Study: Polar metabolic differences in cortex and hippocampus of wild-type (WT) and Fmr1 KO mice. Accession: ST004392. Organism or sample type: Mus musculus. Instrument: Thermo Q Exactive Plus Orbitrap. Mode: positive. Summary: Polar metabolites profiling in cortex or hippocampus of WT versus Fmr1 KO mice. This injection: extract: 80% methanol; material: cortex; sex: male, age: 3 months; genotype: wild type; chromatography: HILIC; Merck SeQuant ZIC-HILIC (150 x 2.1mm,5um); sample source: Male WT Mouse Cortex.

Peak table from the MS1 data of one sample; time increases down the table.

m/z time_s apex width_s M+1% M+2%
101.071 209 3.6e4 9 - -
264.268 211 2.4e5 9 - -
435.167 211 2.0e5 6 - -
548.540 211 1.8e5 12 - -
278.038 211 1.6e5 6 - -
409.271 211 1.6e5 9 - -
200.143 211 1.6e5 6 - -
198.128 211 1.5e5 12 - -
233.150 211 1.3e5 33 - -
290.074 211 1.1e5 10 - -
423.131 211 9.7e4 10 - -
393.297 211 9.6e4 9 - -
256.263 211 8.3e4 45 - -
558.560 211 8.0e4 13 - -
528.513 211 6.8e4 13 - -
411.094 211 6.3e4 10 - -
244.189 211 5.1e4 9 - -
134.060 211 4.7e4 17 - -
202.123 211 4.3e4 12 - -
180.138 211 3.6e4 29 - -
171.142 211 3.2e4 19 - -
103.956 212 4.4e5 6 - -
145.985 212 2.0e5 6 - -
105.954 212 1.9e5 9 - -
151.061 212 1.3e5 12 - -
154.061 212 9.0e4 32 - -
212.084 212 8.7e4 49 - -
180.102 212 5.2e4 39 - -
118.082 212 4.8e4 32 - -
253.118 212 4.6e4 33 - -
166.123 212 4.4e4 28 - -
358.233 212 4.3e4 30 - -
251.070 212 4.1e4 26 - -
257.149 212 3.9e4 25 - -
218.211 212 3.7e4 13 - -
294.145 214 2.0e5 52 20 -
277.199 214 9.0e4 49 - -
105.074 214 7.1e4 51 - -
153.139 214 6.3e4 33 - -
420.331 214 4.8e4 38 - -
120.056 214 3.8e4 13 - -
204.087 215 6.6e4 35 - -
228.123 215 6.1e4 52 - -
286.238 215 5.7e4 41 - -
339.264 215 5.7e4 32 - -
212.164 215 5.2e4 25 - -
286.103 215 4.2e4 17 - -
289.060 216 3.5e4 9 - -
189.123 218 1.7e5 77 - -
377.145 218 1.4e5 17 - -
106.087 218 8.8e4 32 - -
373.321 218 8.7e4 51 - -
275.095 218 5.4e4 22 - -
226.180 218 4.3e4 16 - -
86.097 219 5.7e5 28 - -
119.086 219 4.8e5 19 11 -
368.425 219 4.5e4 9 - -
659.239 219 3.6e4 14 - -
113.035 221 3.0e5 22 - -
240.142 221 1.3e5 54 - -
920.494 221 8.3e4 41 - -
81.034 221 5.8e4 26 - -
122.097 221 5.5e4 35 - -
201.123 221 4.1e4 28 - -
279.231 221 4.0e4 16 - -
187.096 221 4.0e4 23 - -
146.027 221 3.7e4 25 - -
165.139 221 3.7e4 22 - -
187.122 221 2.6e4 20 - -
92.037 222 5.1e5 258 - -
121.040 222 1.6e5 26 - -
268.057 222 8.5e4 9 - -
123.117 222 4.6e4 26 - -
225.196 222 4.4e4 41 - -
223.096 222 4.3e4 12 - -
371.081 224 2.9e5 48 - -
114.128 224 2.8e5 12 - -
131.064 224 2.3e5 7 - -
191.085 224 2.2e5 10 - -
200.143 224 1.8e5 13 - -
198.128 224 1.7e5 9 - -
172.169 224 1.4e5 28 - -
188.107 224 9.1e4 7 - -
232.169 224 8.6e4 39 - -
139.075 224 6.9e4 43 - -
128.143 224 6.8e4 35 - -
129.066 224 5.9e4 15 - -
196.133 224 5.5e4 39 - -
251.200 224 5.5e4 33 - -
143.081 224 5.1e4 42 - -
258.243 224 4.1e4 29 - -
228.196 224 4.1e4 30 - -
118.069 224 4.1e4 36 - -
195.088 224 4.0e4 22 - -
142.086 225 1.6e5 42 - -
123.053 225 9.8e4 26 - -
268.147 225 8.6e4 7 - -
137.046 225 8.4e4 45 - -
95.086 225 8.0e4 143 - -
138.091 225 4.3e4 26 - -
92.058 225 3.8e4 10 - -
284.196 227 2.2e5 78 - -
234.159 227 6.7e4 45 - -
83.050 227 6.5e4 59 - -
286.176 227 4.6e4 32 - -
167.081 228 7.2e4 45 - -
185.092 228 5.6e4 29 - -
227.103 228 5.3e4 20 - -
290.269 228 4.5e4 14 - -
133.101 229 8.9e4 56 - -
98.072 229 7.8e4 61 - -
140.070 229 5.7e4 41 - -
171.185 229 5.5e4 45 - -
130.123 229 4.7e4 46 - -
119.086 231 4.6e5 9 - -
240.102 231 1.7e5 32 - -
154.123 231 8.3e4 45 - -
122.060 231 6.2e4 20 - -
234.185 231 5.5e4 39 - -
114.092 232 6.2e5 69 - -
72.081 232 4.4e5 14 - -
172.112 232 3.4e5 6 - -
168.069 232 3.0e5 6 - -
90.092 232 2.9e5 69 - -
284.295 232 1.4e5 4 - -
269.122 232 1.3e5 12 - -
268.250 232 9.8e4 12 - -
169.069 232 9.6e4 19 - -
124.076 232 7.3e4 39 - -
72.045 232 6.7e4 55 - -
237.196 232 6.3e4 41 - -
127.087 232 6.2e4 17 - -
146.081 232 5.8e4 45 - -
154.086 232 5.4e4 9 - -
663.453 232 4.8e4 19 - -
113.110 232 4.5e4 13 - -
183.186 234 3.5e5 7 - -
94.065 234 3.5e5 6 - -
159.100 234 3.4e5 9 - -
97.076 234 3.3e5 6 - -
73.077 234 3.1e5 7 - -
115.087 234 2.6e5 14 - -
143.118 234 2.5e5 7 - -
114.128 234 2.3e5 7 - -
131.064 234 2.1e5 7 - -
122.081 234 1.7e5 13 - -
117.102 234 1.5e5 13 - -
133.076 234 1.5e5 9 - -
531.532 234 1.4e5 14 - -
125.107 234 1.4e5 10 - -
213.160 234 1.1e5 177 - -
109.101 234 8.0e4 46 - -
180.088 234 7.8e4 26 - -
144.102 234 5.2e4 43 - -
137.068 234 5.1e4 7 - -
151.061 235 2.1e5 32 - -
212.106 235 7.5e4 26 - -
72.081 237 4.3e5 30 - -
119.086 238 5.1e5 20 - -
173.081 238 7.8e4 7 - -
212.090 240 2.1e5 7 - -
230.247 240 1.3e5 22 - -
312.130 240 1.2e5 20 - -
229.154 240 1.1e5 26 - -
169.061 240 1.1e5 33 - -
273.070 240 1.1e5 25 - -
118.123 240 9.3e4 13 - -
257.112 240 8.1e4 6 - -
213.123 240 7.2e4 29 - -
136.084 240 3.7e4 27 - -
81.045 241 1.5e5 95 - -
115.070 241 9.1e4 26 - -
295.104 241 8.6e4 17 - -
183.186 242 5.1e5 9 - -
172.112 242 4.5e5 6 - -
168.069 242 4.0e5 7 - -
243.185 242 3.5e5 19 - -
293.104 242 2.5e5 30 - -
129.139 242 1.6e5 14 - -
121.029 242 9.3e4 37 - -
113.071 242 9.0e4 14 - -
219.174 242 7.8e4 39 - -
268.076 244 4.0e5 24 - -
268.058 244 3.8e5 33 - -
271.111 244 3.0e5 29 - -
276.180 244 1.6e5 71 - -
373.079 244 1.3e5 40 - -
128.107 244 1.1e5 88 - -
167.154 244 6.6e4 14 - -
543.186 245 2.9e5 19 39 -
268.132 245 2.7e5 30 - -
150.112 245 2.6e5 26 - -
144.138 245 1.3e5 170 - -
136.075 245 9.8e4 45 - -
365.207 245 9.7e4 55 - -
286.958 245 9.5e4 56 - -
170.081 247 2.1e5 46 - -
357.213 247 1.1e5 24 - -
107.071 247 9.7e4 64 - -
109.051 247 9.2e4 32 - -
428.275 247 8.5e4 11 - -
73.028 247 7.9e4 30 - -
73.028 247 5.8e4 16 - -
271.598 248 3.8e5 16 - -
290.086 251 3.0e5 23 - -
267.961 251 2.3e5 29 - -
160.133 251 2.0e5 27 - -
159.157 251 8.2e4 66 - -
114.055 251 7.5e4 35 - -
146.980 252 5.0e5 6 - -
435.166 252 3.0e5 6 - -
178.071 252 9.0e4 27 - -
71.013 252 5.4e4 14 - -
104.107 254 3.8e5 13 - -
260.160 254 3.5e5 24 - -
268.148 254 2.7e5 14 - -
120.089 254 5.0e4 13 - -
495.200 255 1.7e5 33 - -
73.077 255 1.2e5 23 - -
144.927 255 8.5e4 45 - -
213.138 255 8.5e4 11 - -
123.092 255 4.7e4 12 - -
136.054 257 1.7e5 17 - -
172.097 257 1.6e5 58 - -
268.026 257 1.5e5 20 - -
257.113 257 1.4e5 16 - -
268.184 257 1.2e5 12 - -
205.086 257 1.2e5 145 - -
277.200 257 9.6e4 24 - -
762.597 257 8.0e4 20 - -
160.097 257 6.6e4 46 - -
172.146 257 5.0e4 50 - -
112.051 258 3.2e5 23 - -
74.061 258 2.3e5 32 - -
119.049 258 1.2e5 53 - -
481.187 258 1.0e5 7 - -
85.076 258 8.9e4 24 - -
89.060 258 8.8e4 6 - -
247.111 258 8.3e4 20 - -
450.054 258 6.2e4 17 - -
88.022 260 5.1e5 198 - -
176.037 260 1.4e5 24 - -
268.249 260 1.3e5 16 - -
133.101 260 1.0e5 30 - -
258.108 260 1.0e5 16 - -
182.081 260 9.4e4 62 - -
74.098 260 8.5e4 23 - -
179.120 260 7.0e4 17 - -
134.118 260 6.2e4 22 - -
196.133 260 6.1e4 35 - -
162.112 261 2.6e5 29 - -
210.196 261 2.4e5 216 - -
219.134 261 2.3e5 32 - -
103.956 261 2.1e5 7 - -
128.954 261 1.7e5 17 - -
215.139 261 1.6e5 50 - -
148.043 261 1.4e5 24 - -
119.086 263 6.2e5 19 - -
191.048 263 5.6e5 22 - -
136.056 263 2.4e5 10 - -
136.069 263 1.4e5 24 - -
731.604 263 7.8e4 51 - -
174.076 263 7.3e4 10 - -
182.009 263 6.1e4 16 - -
115.070 264 3.5e5 7 - -
126.066 264 3.0e5 23 - -
240.142 264 1.1e5 65 - -
730.165 264 5.1e4 9 - -
192.159 264 4.0e4 12 - -
88.022 265 5.3e5 68 - -
134.027 265 2.5e5 19 - -
784.399 265 1.2e5 6 - -
919.991 265 8.5e4 22 - -
365.207 265 8.4e4 56 - -
397.219 265 5.0e4 20 - -
97.992 265 4.9e4 22 - -
157.170 267 2.1e5 53 - -
220.107 267 1.9e5 30 - -
761.586 267 7.6e4 9 - -
201.123 267 6.5e4 23 - -
210.113 267 5.4e4 12 - -
548.540 267 4.9e4 7 - -
140.107 267 4.0e4 25 - -
139.050 268 4.3e5 20 - -
220.127 268 1.5e5 26 - -
203.970 268 1.5e5 20 - -
271.092 268 1.4e5 22 - -
181.988 268 9.6e4 22 - -
156.102 268 8.7e4 36 - -
171.117 268 5.3e4 27 - -
167.154 268 4.9e4 17 - -
184.097 270 5.9e5 33 12 -
136.067 270 2.2e5 42 - -
220.129 270 1.8e5 26 - -
246.114 270 1.7e5 32 - -
217.118 270 1.5e5 46 - -
96.045 270 1.4e5 27 - -
373.321 270 9.7e4 79 - -
234.185 270 6.5e4 30 - -
355.172 270 5.7e4 7 - -
95.050 270 4.6e4 20 - -
140.082 270 4.1e4 14 - -
104.107 271 4.9e5 6 - -
103.956 271 4.3e5 10 - -
114.055 271 1.2e5 10 - -
76.076 271 6.6e4 25 - -
219.174 271 6.3e4 48 - -
180.067 271 5.8e4 16 - -
186.113 271 5.6e4 16 - -
179.120 271 5.2e4 13 - -
116.034 271 4.8e4 16 - -
136.087 271 4.5e4 13 - -
156.050 271 4.5e4 13 - -
347.148 271 4.1e4 7 - -
72.045 273 1.1e5 17 - -
230.139 273 7.7e4 17 - -
141.091 273 6.6e4 33 - -
273.051 273 6.3e4 23 - -
297.242 273 5.8e4 49 - -
264.081 273 5.3e4 19 - -
230.248 273 4.3e4 10 - -
90.055 274 4.0e5 39 - -
113.035 274 3.0e5 7 - -
785.067 274 1.3e5 46 - -
221.116 274 1.2e5 26 - -
251.069 274 1.2e5 39 - -
181.064 274 9.0e4 48 - -
176.092 274 7.0e4 19 - -
130.123 274 6.1e4 6 - -
136.076 274 6.0e4 23 - -
338.341 274 5.9e4 33 - -
286.238 274 5.9e4 20 - -
222.148 274 3.3e4 13 - -
114.062 276 2.0e5 16 - -
220.109 276 1.8e5 25 - -
115.087 276 1.7e5 23 - -
114.060 276 9.8e4 23 - -
785.401 276 9.3e4 25 - -
220.103 276 9.0e4 12 - -
146.117 276 5.9e4 32 - -
118.082 276 5.0e4 12 - -
116.053 276 3.9e4 10 - -
125.096 276 3.5e4 13 - -
260.193 276 3.0e4 10 - -
324.091 277 1.3e5 29 - -
124.039 277 9.5e4 23 - -
174.112 277 8.7e4 32 - -
114.075 277 8.1e4 12 - -
114.058 277 7.2e4 9 - -
311.127 277 6.3e4 13 - -
126.055 277 5.3e4 36 - -
314.268 277 4.8e4 22 - -
149.020 277 3.7e4 7 - -
114.106 277 3.4e4 10 - -
114.070 278 1.8e5 23 - -
258.074 278 1.8e5 20 - -
136.048 278 1.3e5 22 - -
212.084 278 1.0e5 19 - -
114.072 278 9.0e4 17 - -
246.153 278 7.8e4 26 - -
333.176 278 6.0e4 10 - -
312.191 278 4.3e4 19 - -
220.151 278 4.1e4 7 - -
178.053 280 1.1e5 27 - -
159.065 280 6.7e4 29 - -
152.057 280 6.5e4 16 - -
170.117 280 5.8e4 32 - -
115.063 281 4.1e5 19 - -
325.153 281 1.5e5 16 - -
203.111 281 1.3e5 37 - -
220.143 281 9.1e4 29 - -
100.040 281 7.8e4 27 - -
206.102 281 5.6e4 14 - -
235.075 281 5.0e4 23 - -
245.149 283 5.0e5 33 - -
227.125 283 3.1e5 13 - -
428.275 283 9.4e4 59 - -
286.958 283 8.7e4 62 - -
120.075 283 6.7e4 17 - -
124.112 283 5.4e4 23 - -
143.081 284 5.4e4 16 - -
106.087 284 5.1e4 13 - -
165.076 284 4.0e4 20 - -
80.050 286 1.0e5 38 - -
138.103 286 7.5e4 14 - -
101.116 286 4.8e4 26 - -
762.595 286 4.7e4 20 - -
212.084 287 1.3e5 23 - -
226.082 287 9.7e4 23 - -
261.121 287 7.7e4 26 - -
305.014 287 5.7e4 29 - -
180.102 287 5.6e4 38 - -
192.138 287 5.2e4 9 - -
139.087 287 5.1e4 13 - -
209.069 287 4.2e4 14 - -
171.076 289 6.0e5 33 - -
146.980 289 4.7e5 6 - -
131.049 289 3.2e5 10 - -
183.185 289 2.3e5 7 - -
132.066 289 2.1e5 42 - -
